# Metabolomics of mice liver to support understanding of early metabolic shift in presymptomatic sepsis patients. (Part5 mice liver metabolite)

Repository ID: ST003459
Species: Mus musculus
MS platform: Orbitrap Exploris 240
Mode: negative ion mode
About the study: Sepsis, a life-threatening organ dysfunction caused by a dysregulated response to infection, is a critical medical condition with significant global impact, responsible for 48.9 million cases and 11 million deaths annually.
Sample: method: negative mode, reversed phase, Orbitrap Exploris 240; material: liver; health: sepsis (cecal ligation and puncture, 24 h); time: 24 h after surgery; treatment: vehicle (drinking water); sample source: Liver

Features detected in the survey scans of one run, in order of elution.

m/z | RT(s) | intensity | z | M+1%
263.866 | 542 | 4.2e4 | - | -
678.797 | 542 | 4.2e4 | - | -
269.877 | 542 | 5.3e4 | - | -
474.781 | 542 | 3.8e4 | - | -
483.791 | 542 | 3.7e4 | - | -
408.101 | 543 | 1.9e5 | - | -
418.130 | 543 | 1.4e5 | - | -
398.072 | 543 | 1.3e5 | - | -
421.188 | 543 | 6.6e4 | - | -
431.108 | 543 | 6.4e4 | - | -
199.887 | 543 | 5.1e4 | - | -
250.884 | 543 | 4.4e4 | - | -
102.934 | 544 | 8.2e4 | - | -
410.098 | 544 | 7.2e4 | - | -
489.175 | 544 | 6.1e4 | - | -
384.874 | 544 | 4.0e4 | - | -
155.897 | 544 | 3.7e4 | - | -
128.878 | 544 | 1.3e5 | - | -
438.178 | 544 | 4.6e4 | - | -
309.857 | 544 | 4.3e4 | - | -
490.169 | 544 | 4.2e4 | - | -
238.858 | 544 | 4.1e4 | - | -
505.244 | 544 | 3.8e4 | - | -
514.148 | 545 | 1.4e5 | - | -
482.138 | 545 | 1.3e5 | - | -
738.022 | 545 | 8.1e4 | - | -
550.125 | 545 | 7.9e4 | - | -
383.221 | 545 | 6.4e4 | - | -
417.208 | 545 | 4.9e4 | - | -
444.166 | 545 | 4.4e4 | - | -
480.140 | 545 | 4.4e4 | - | -
484.136 | 545 | 4.3e4 | - | -
593.099 | 545 | 3.6e4 | - | -
518.163 | 545 | 3.6e4 | - | -
233.890 | 545 | 3.3e4 | - | -
434.137 | 546 | 5.8e4 | - | -
183.856 | 546 | 5.7e4 | - | -
455.188 | 546 | 5.6e4 | - | -
508.086 | 546 | 5.5e4 | - | -
147.947 | 546 | 5.3e4 | - | -
476.104 | 546 | 4.9e4 | - | -
257.919 | 546 | 4.6e4 | - | -
171.947 | 546 | 4.6e4 | - | -
407.879 | 546 | 4.4e4 | - | -
463.890 | 546 | 4.3e4 | - | -
592.093 | 546 | 3.9e4 | - | -
83.931 | 546 | 3.5e4 | - | -
121.905 | 546 | 4.8e4 | - | -
158.939 | 546 | 4.5e4 | - | -
288.936 | 548 | 3.5e4 | - | -
443.332 | 548 | 2.0e5 | 1 | 23
532.220 | 548 | 1.2e5 | - | -
542.249 | 548 | 1.1e5 | - | -
522.193 | 548 | 5.5e4 | - | -
604.793 | 549 | 4.1e4 | - | -
206.855 | 550 | 6.6e4 | - | -
293.179 | 550 | 4.9e4 | - | -
507.876 | 550 | 3.6e4 | - | -
506.205 | 550 | 1.2e5 | 1 | 24
219.951 | 550 | 7.4e4 | - | -
635.145 | 550 | 5.0e4 | - | -
204.018 | 550 | 4.6e4 | - | -
654.805 | 550 | 3.7e4 | - | -
348.839 | 550 | 3.5e4 | - | -
489.215 | 551 | 2.2e5 | 1 | 17
133.907 | 551 | 1.7e5 | - | -
557.202 | 551 | 1.3e5 | - | -
102.934 | 551 | 7.2e4 | - | -
155.897 | 551 | 4.8e4 | - | -
271.228 | 551 | 4.5e4 | - | -
738.767 | 551 | 4.1e4 | - | -
416.151 | 551 | 4.1e4 | - | -
517.779 | 551 | 3.7e4 | - | -
132.923 | 551 | 3.6e4 | - | -
182.902 | 551 | 3.5e4 | - | -
204.897 | 552 | 3.5e4 | - | -
290.890 | 552 | 3.5e4 | - | -
398.887 | 552 | 3.4e4 | - | -
406.122 | 552 | 4.0e4 | - | -
160.893 | 552 | 3.4e4 | - | -
527.808 | 553 | 5.7e4 | - | -
278.890 | 553 | 4.7e4 | - | -
147.939 | 553 | 3.8e4 | - | -
793.691 | 553 | 3.4e4 | - | -
294.880 | 553 | 3.4e4 | - | -
556.720 | 553 | 4.0e4 | - | -
117.000 | 554 | 3.9e4 | - | -
102.934 | 555 | 7.9e4 | - | -
178.904 | 555 | 4.2e4 | - | -
421.079 | 555 | 1.5e5 | - | -
373.204 | 555 | 1.3e5 | - | -
510.133 | 555 | 1.0e5 | - | -
418.130 | 555 | 1.0e5 | - | -
520.162 | 555 | 8.5e4 | - | -
431.107 | 555 | 7.4e4 | - | -
402.066 | 555 | 5.7e4 | - | -
564.060 | 555 | 5.7e4 | - | -
402.867 | 555 | 5.5e4 | - | -
470.074 | 555 | 5.1e4 | - | -
476.088 | 555 | 4.6e4 | - | -
308.864 | 555 | 4.2e4 | - | -
214.926 | 555 | 4.0e4 | - | -
486.117 | 555 | 3.6e4 | - | -
263.866 | 555 | 3.6e4 | - | -
472.071 | 555 | 3.5e4 | - | -
141.936 | 555 | 3.4e4 | - | -
709.991 | 556 | 1.8e5 | 1 | 38
480.103 | 556 | 1.1e5 | - | -
699.962 | 556 | 9.6e4 | - | -
423.075 | 556 | 4.9e4 | - | -
490.132 | 556 | 4.8e4 | - | -
452.923 | 556 | 4.5e4 | - | -
461.179 | 556 | 4.2e4 | - | -
500.104 | 556 | 3.9e4 | - | -
594.837 | 556 | 3.8e4 | - | -
690.750 | 556 | 3.5e4 | - | -
152.978 | 557 | 4.0e4 | - | -
293.179 | 557 | 3.7e4 | - | -
187.097 | 557 | 3.5e4 | - | -
102.957 | 557 | 3.4e4 | - | -
617.768 | 557 | 4.5e4 | - | -
250.145 | 558 | 9.2e4 | - | -
602.765 | 558 | 3.7e4 | - | -
598.854 | 559 | 5.1e4 | - | -
500.785 | 559 | 4.4e4 | - | -
518.831 | 559 | 4.2e4 | - | -
672.780 | 559 | 4.1e4 | - | -
154.974 | 559 | 3.4e4 | - | -
200.859 | 559 | 7.2e4 | - | -
371.291 | 559 | 4.7e4 | - | -
147.939 | 559 | 4.1e4 | - | -
357.922 | 560 | 3.8e4 | - | -
678.796 | 560 | 3.8e4 | - | -
136.984 | 561 | 4.4e4 | - | -
582.881 | 561 | 3.5e4 | - | -
210.867 | 562 | 6.4e4 | - | -
458.862 | 562 | 4.6e4 | - | -
616.768 | 562 | 4.4e4 | - | -
669.750 | 562 | 4.1e4 | - | -
464.803 | 562 | 4.1e4 | - | -
102.934 | 563 | 8.6e4 | - | -
318.798 | 563 | 4.3e4 | - | -
325.907 | 563 | 3.9e4 | - | -
426.829 | 563 | 3.8e4 | - | -
130.984 | 563 | 3.8e4 | - | -
624.755 | 563 | 3.7e4 | - | -
324.908 | 563 | 3.5e4 | - | -
611.717 | 563 | 3.4e4 | - | -
484.163 | 564 | 7.3e4 | - | -
482.166 | 565 | 1.6e5 | - | -
223.901 | 565 | 1.0e5 | - | -
361.167 | 565 | 7.5e4 | - | -
429.154 | 565 | 6.4e4 | - | -
378.157 | 565 | 6.0e4 | - | -
524.776 | 565 | 5.0e4 | - | -
538.826 | 565 | 3.7e4 | - | -
248.922 | 565 | 3.6e4 | - | -
461.160 | 565 | 1.4e5 | - | -
492.195 | 565 | 1.4e5 | - | -
502.224 | 565 | 6.7e4 | - | -
619.767 | 565 | 5.3e4 | - | -
494.192 | 565 | 4.3e4 | - | -
147.942 | 565 | 4.3e4 | - | -
564.197 | 565 | 3.7e4 | - | -
410.812 | 565 | 3.7e4 | - | -
162.933 | 565 | 3.5e4 | - | -
410.162 | 566 | 9.7e4 | - | -
607.090 | 566 | 6.4e4 | - | -
529.147 | 566 | 6.2e4 | - | -
505.172 | 566 | 5.1e4 | - | -
199.887 | 566 | 5.0e4 | - | -
794.085 | 566 | 4.9e4 | - | -
221.842 | 566 | 4.1e4 | - | -
471.115 | 567 | 1.3e5 | - | -
539.102 | 567 | 9.9e4 | - | -
675.078 | 567 | 6.3e4 | - | -
327.832 | 567 | 5.3e4 | - | -
617.046 | 567 | 3.7e4 | - | -
184.890 | 567 | 3.5e4 | - | -
102.933 | 567 | 8.9e4 | - | -
666.060 | 567 | 6.7e4 | - | -
224.909 | 567 | 5.3e4 | - | -
83.931 | 567 | 4.1e4 | - | -
483.169 | 567 | 4.0e4 | - | -
257.920 | 568 | 4.1e4 | - | -
327.191 | 568 | 9.7e4 | - | -
212.921 | 568 | 6.9e4 | - | -
573.332 | 569 | 2.2e5 | 1 | 32
493.198 | 569 | 3.7e4 | - | -
466.795 | 569 | 3.4e4 | - | -
102.934 | 570 | 7.9e4 | - | -
452.923 | 570 | 4.3e4 | - | -
305.870 | 570 | 4.1e4 | - | -
597.790 | 570 | 3.6e4 | - | -
172.894 | 571 | 5.9e4 | - | -
344.864 | 571 | 3.6e4 | - | -
617.358 | 572 | 1.4e5 | - | -
624.708 | 572 | 4.3e4 | - | -
156.895 | 572 | 3.5e4 | - | -
462.878 | 572 | 7.8e4 | - | -
